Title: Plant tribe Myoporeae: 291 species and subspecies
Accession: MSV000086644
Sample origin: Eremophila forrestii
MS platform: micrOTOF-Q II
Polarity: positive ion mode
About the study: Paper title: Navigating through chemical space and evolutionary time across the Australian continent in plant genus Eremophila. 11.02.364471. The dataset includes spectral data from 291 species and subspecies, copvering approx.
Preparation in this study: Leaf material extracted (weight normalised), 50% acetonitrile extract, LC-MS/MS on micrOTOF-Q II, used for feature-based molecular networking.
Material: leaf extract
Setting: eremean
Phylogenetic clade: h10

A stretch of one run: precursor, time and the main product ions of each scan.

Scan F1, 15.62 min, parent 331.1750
67.054/0.158
69.070/0.129
81.069/0.120
83.083/0.106
95.087/0.071
109.101/1.000
110.101/0.146
159.081/0.081
187.073/0.165
189.088/0.095
193.085/0.122
201.091/0.064
205.084/0.184
207.124/0.065
213.088/0.063
217.084/0.094
229.084/0.141
230.094/0.098
231.101/0.079
247.096/0.216
260.136/0.072
261.126/0.102
273.150/0.064
285.178/0.065
301.177/0.063
313.174/0.268
315.189/0.145
331.178/0.071

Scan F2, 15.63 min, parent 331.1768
67.055/0.137
79.056/0.074
81.068/0.134
83.086/0.117
95.086/0.081
109.101/1.000
157.103/0.058
159.084/0.063
159.116/0.059
177.086/0.073
185.105/0.066
187.072/0.135
205.086/0.114
206.089/0.061
207.122/0.081
211.077/0.061
211.114/0.066
229.085/0.098
231.106/0.163
233.131/0.060
243.113/0.090
245.121/0.074
247.096/0.174
248.116/0.081
261.107/0.064
261.141/0.078
313.174/0.172
315.189/0.113

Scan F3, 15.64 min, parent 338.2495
69.070/0.167
79.055/0.099
81.069/1.000
93.070/0.369
95.086/0.540
99.079/0.125
105.070/0.261
107.086/0.312
109.100/0.366
119.086/0.389
121.100/0.602
123.115/0.289
133.103/0.199
135.118/0.369
137.096/0.107
145.102/0.216
147.116/0.149
159.118/0.380
161.133/0.667
163.149/0.183
165.160/0.118
175.148/0.182
201.167/0.113
215.144/0.124
257.226/0.299
267.205/0.105
285.220/0.246
286.228/0.102

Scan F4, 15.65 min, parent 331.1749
67.052/0.169
81.069/0.110
109.101/1.000
110.105/0.119
179.080/0.064
187.073/0.096
193.081/0.142
193.140/0.079
199.076/0.080
205.086/0.273
209.142/0.070
213.082/0.101
227.103/0.065
228.094/0.077
229.089/0.133
230.090/0.067
245.118/0.095
247.095/0.089
248.107/0.062
249.171/0.071
257.112/0.068
258.126/0.068
261.114/0.093
287.351/0.070
301.177/0.060
313.174/0.183
313.251/0.082
315.195/0.148

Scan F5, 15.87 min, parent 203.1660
67.054/0.201
69.071/0.185
77.039/0.117
79.054/0.166
81.069/0.207
82.076/0.043
91.052/0.535
93.070/0.184
95.084/0.221
103.052/0.065
105.071/1.000
106.072/0.090
107.085/0.246
109.102/0.206
117.073/0.065
119.085/0.586
120.093/0.050
121.099/0.183
123.114/0.104
131.089/0.063
132.088/0.057
133.100/0.279
134.104/0.105
135.118/0.050
147.117/0.479
148.118/0.152
159.111/0.043
161.132/0.168

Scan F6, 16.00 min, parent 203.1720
67.054/0.150
69.070/0.096
77.039/0.052
79.054/0.143
81.070/0.245
91.054/0.378
93.070/0.202
95.086/0.262
105.070/1.000
106.075/0.084
107.086/0.163
109.102/0.154
117.071/0.057
119.085/0.515
120.090/0.045
121.101/0.112
123.118/0.034
131.087/0.066
133.102/0.358
134.106/0.046
135.114/0.039
145.102/0.117
147.117/0.534
148.121/0.058
159.119/0.043
160.125/0.043
161.132/0.155
175.150/0.036

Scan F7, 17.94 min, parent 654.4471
81.068/0.034
121.099/0.033
145.096/0.038
179.146/0.051
255.206/0.046
283.201/0.039
301.217/0.134
302.220/0.065
319.226/1.000
320.233/0.154

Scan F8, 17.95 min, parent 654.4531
119.084/0.033
159.119/0.045
179.143/0.055
283.205/0.056
301.217/0.175
302.221/0.051
302.252/0.031
319.228/1.000
320.231/0.140

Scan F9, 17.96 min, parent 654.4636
159.119/0.051
207.137/0.030
255.210/0.061
256.228/0.047
283.219/0.051
301.216/0.183
302.235/0.068
319.226/1.000
320.226/0.188
618.353/0.030

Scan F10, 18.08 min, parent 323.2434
71.049/0.053
79.050/0.073
80.057/0.043
81.070/0.950
82.072/0.067
85.064/0.459
93.070/0.100
95.085/0.157
99.080/1.000
105.070/0.395
109.101/0.121
119.083/0.079
121.099/0.092
127.112/0.096
135.117/0.067
161.131/0.469
162.131/0.130
163.155/0.048
179.144/0.137

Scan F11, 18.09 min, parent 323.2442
69.074/0.043
79.054/0.115
81.070/1.000
82.075/0.058
85.064/0.623
86.065/0.049
93.069/0.102
95.085/0.058
95.121/0.050
99.082/0.807
100.083/0.061
105.069/0.558
106.073/0.055
107.085/0.081
109.100/0.061
119.086/0.157
121.105/0.142
123.117/0.046
127.114/0.062
135.114/0.075
136.115/0.043
137.102/0.046
151.125/0.047
161.132/0.486
162.135/0.096
177.132/0.052
179.145/0.129
180.145/0.061

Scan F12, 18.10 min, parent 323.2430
69.069/0.039
71.084/0.036
79.054/0.046
81.069/1.000
82.072/0.100
83.083/0.035
85.065/0.522
93.069/0.104
95.084/0.072
99.080/0.863
100.085/0.037
105.069/0.780
106.072/0.075
107.090/0.069
109.099/0.132
119.086/0.122
121.098/0.095
122.109/0.036
127.111/0.068
133.101/0.036
135.117/0.114
145.103/0.036
147.117/0.042
149.131/0.039
159.116/0.047
161.133/0.553
162.136/0.118
179.142/0.145

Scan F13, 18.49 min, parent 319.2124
67.055/0.089
69.070/0.080
79.054/0.103
81.069/1.000
85.064/0.395
91.053/0.083
93.071/0.254
95.086/0.317
105.070/0.675
107.086/0.188
109.101/0.093
119.086/0.239
121.100/0.481
122.103/0.053
123.082/0.053
123.117/0.122
131.087/0.062
133.102/0.132
135.117/0.222
145.101/0.088
147.117/0.076
149.096/0.052
159.116/0.209
161.132/0.932
162.135/0.083
177.124/0.057
179.143/0.274
201.161/0.073

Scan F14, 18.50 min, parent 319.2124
79.054/0.186
81.069/0.961
85.065/0.348
93.068/0.343
95.086/0.359
105.070/0.658
107.086/0.224
109.103/0.094
119.086/0.295
121.101/0.633
122.102/0.083
123.117/0.140
125.096/0.064
131.082/0.108
133.101/0.141
135.116/0.220
145.103/0.086
147.113/0.069
149.134/0.144
157.101/0.061
159.119/0.104
161.133/1.000
162.137/0.092
163.150/0.057
173.134/0.078
179.144/0.270
199.150/0.101
255.211/0.068

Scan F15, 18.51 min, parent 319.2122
69.072/0.090
79.053/0.200
81.069/1.000
82.077/0.064
85.064/0.562
91.055/0.053
93.069/0.302
95.085/0.257
105.071/0.522
106.074/0.054
107.087/0.180
109.102/0.084
119.086/0.198
121.101/0.605
122.104/0.071
123.116/0.079
133.106/0.073
135.118/0.096
137.128/0.054
139.075/0.052
147.117/0.075
149.130/0.088
159.116/0.209
161.133/0.894
162.140/0.102
179.140/0.240
199.153/0.100
257.224/0.058

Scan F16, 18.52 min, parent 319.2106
69.069/0.089
79.053/0.240
81.070/1.000
82.076/0.066
83.087/0.059
85.063/0.555
93.071/0.213
95.086/0.283
105.071/0.525
107.085/0.256
109.101/0.093
119.085/0.238
120.092/0.062
121.101/0.549
123.115/0.101
133.102/0.151
135.078/0.055
135.117/0.260
137.095/0.063
145.105/0.064
147.117/0.059
149.133/0.065
159.113/0.274
161.132/0.672
163.149/0.065
173.129/0.067
179.143/0.179
255.204/0.058

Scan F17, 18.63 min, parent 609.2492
125.092/1.000

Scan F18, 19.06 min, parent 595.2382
109.069/1.000
283.251/0.867
541.271/0.883

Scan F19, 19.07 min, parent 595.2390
391.254/0.877
535.234/1.000

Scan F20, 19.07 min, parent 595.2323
277.210/0.983
307.240/1.000

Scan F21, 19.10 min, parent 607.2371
81.078/1.000
163.148/0.814
253.307/0.771
335.270/0.771

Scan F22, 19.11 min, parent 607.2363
195.102/0.457
285.209/0.612
469.222/0.517
547.229/1.000
548.242/0.586

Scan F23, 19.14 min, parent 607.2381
161.138/0.406
329.174/0.421
547.232/1.000
548.244/0.684
550.250/0.369
579.256/0.647
580.234/0.489

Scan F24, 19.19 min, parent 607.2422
363.236/0.287
520.559/0.310
540.850/0.380
547.222/1.000
547.328/0.368
548.249/0.374
579.254/0.445
579.334/0.597

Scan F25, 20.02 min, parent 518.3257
109.102/0.067
121.062/0.055
121.101/0.058
135.111/0.045
149.130/0.086
167.068/0.109
195.102/0.131
205.195/1.000
206.202/0.197
207.188/0.055
215.102/0.063
215.136/0.057
242.126/0.044
243.102/0.242
261.113/0.338
262.113/0.094
279.118/0.280
280.123/0.055
325.180/0.045

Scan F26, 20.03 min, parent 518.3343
81.070/0.039
95.085/0.164
109.101/0.211
119.091/0.043
149.128/0.057
167.068/0.076
195.105/0.088
195.178/0.040
205.194/1.000
206.196/0.162
243.101/0.264
261.114/0.228
262.114/0.051
278.184/0.042
279.122/0.221
280.125/0.084

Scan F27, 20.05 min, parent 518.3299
81.068/0.047
95.090/0.056
109.101/0.070
111.084/0.046
121.101/0.039
135.114/0.072
149.146/0.079
155.077/0.052
167.081/0.054
205.195/1.000
206.195/0.107
215.183/0.038
225.086/0.039
243.099/0.168
261.111/0.345
279.120/0.202
280.119/0.042

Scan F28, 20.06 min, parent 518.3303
95.085/0.064
109.100/0.099
149.129/0.137
167.069/0.114
168.069/0.052
195.109/0.050
197.092/0.051
205.193/1.000
206.197/0.168
215.102/0.059
243.104/0.153
244.109/0.090
261.108/0.296
262.114/0.049
279.114/0.228
296.152/0.061

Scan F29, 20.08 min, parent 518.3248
81.074/0.073
109.104/0.059
135.113/0.046
149.134/0.110
150.131/0.046
167.082/0.079
195.103/0.081
205.192/1.000
206.197/0.154
243.104/0.177
244.107/0.051
261.114/0.128
279.118/0.096
286.854/0.060

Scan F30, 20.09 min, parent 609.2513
151.080/0.482
531.232/0.324
559.270/0.300
571.934/0.400
577.236/0.294
591.251/1.000
591.337/0.353
607.261/0.341
607.331/0.318

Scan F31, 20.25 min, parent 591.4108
327.329/0.052
411.362/1.000
412.363/0.360
429.390/0.114
430.391/0.044

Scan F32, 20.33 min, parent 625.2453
149.111/0.171
169.101/0.213
488.075/0.174
537.250/0.258
538.251/1.000
538.715/0.199
565.239/0.345
565.475/0.185
566.236/0.436
581.281/0.244
582.352/0.244
607.236/0.300
607.301/0.296
608.253/0.331
609.287/0.230

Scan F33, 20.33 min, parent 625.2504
117.106/0.269
309.210/0.401
392.154/0.264
427.890/0.284
521.240/0.437
538.256/1.000
565.268/0.538
566.247/0.340
566.316/0.543
581.272/0.467
607.275/0.634
608.244/0.381

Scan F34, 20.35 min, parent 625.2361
385.341/0.376
426.163/0.312
462.008/0.331
521.297/0.370
538.261/0.752
548.238/0.338
565.243/0.548
566.247/0.637
581.284/0.516
607.245/1.000
608.236/0.650
608.341/0.440

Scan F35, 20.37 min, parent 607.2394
135.114/0.891
291.232/1.000

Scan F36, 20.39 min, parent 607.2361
547.224/1.000

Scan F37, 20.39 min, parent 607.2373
506.110/0.471
547.242/1.000
548.233/0.481

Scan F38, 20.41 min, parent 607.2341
217.140/0.315
547.219/1.000

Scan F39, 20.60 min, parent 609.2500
459.245/0.341
528.591/0.236
591.252/1.000
591.321/0.358
592.265/0.463

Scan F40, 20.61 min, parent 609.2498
591.091/0.313
591.252/1.000
591.632/0.318
592.271/0.765
593.271/0.408

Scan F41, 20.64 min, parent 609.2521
531.251/0.145
549.229/0.053
559.238/0.146
591.259/1.000
591.414/0.090
592.268/0.349
593.261/0.068

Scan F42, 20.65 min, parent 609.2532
531.230/0.099
532.247/0.059
549.244/0.061
550.263/0.088
559.232/0.099
560.223/0.050
591.260/1.000
592.266/0.395
593.261/0.087

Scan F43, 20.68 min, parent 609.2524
531.230/0.125
550.253/0.048
559.233/0.155
577.231/0.070
591.259/1.000
592.260/0.418
593.265/0.061

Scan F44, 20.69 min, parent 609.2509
531.243/0.106
559.235/0.143
560.225/0.052
591.259/1.000
591.388/0.110
592.260/0.383
593.249/0.054

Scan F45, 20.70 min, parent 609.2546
531.235/0.213
532.233/0.063
550.271/0.088
559.228/0.118
591.257/1.000
592.262/0.433
593.268/0.101

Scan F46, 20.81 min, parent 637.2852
171.126/0.061
265.148/0.063
337.047/0.082
581.242/1.000
581.420/0.078
582.244/0.345
583.253/0.113
587.814/0.067

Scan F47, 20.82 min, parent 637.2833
299.199/0.080
393.075/0.072
525.178/0.134
581.244/1.000
581.330/0.306
582.247/0.257
582.385/0.071
583.244/0.077

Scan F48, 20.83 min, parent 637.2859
337.025/0.078
469.112/0.051
525.175/0.246
526.180/0.109
581.240/1.000
582.241/0.456
583.251/0.060

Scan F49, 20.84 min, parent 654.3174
195.143/0.054
317.192/0.078
581.244/0.320
582.249/0.077
583.224/0.078
637.300/1.000
638.298/0.450
639.289/0.110
639.355/0.092

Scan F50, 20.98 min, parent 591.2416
591.263/1.000
591.479/0.059

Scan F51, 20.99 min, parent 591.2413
161.152/1.000
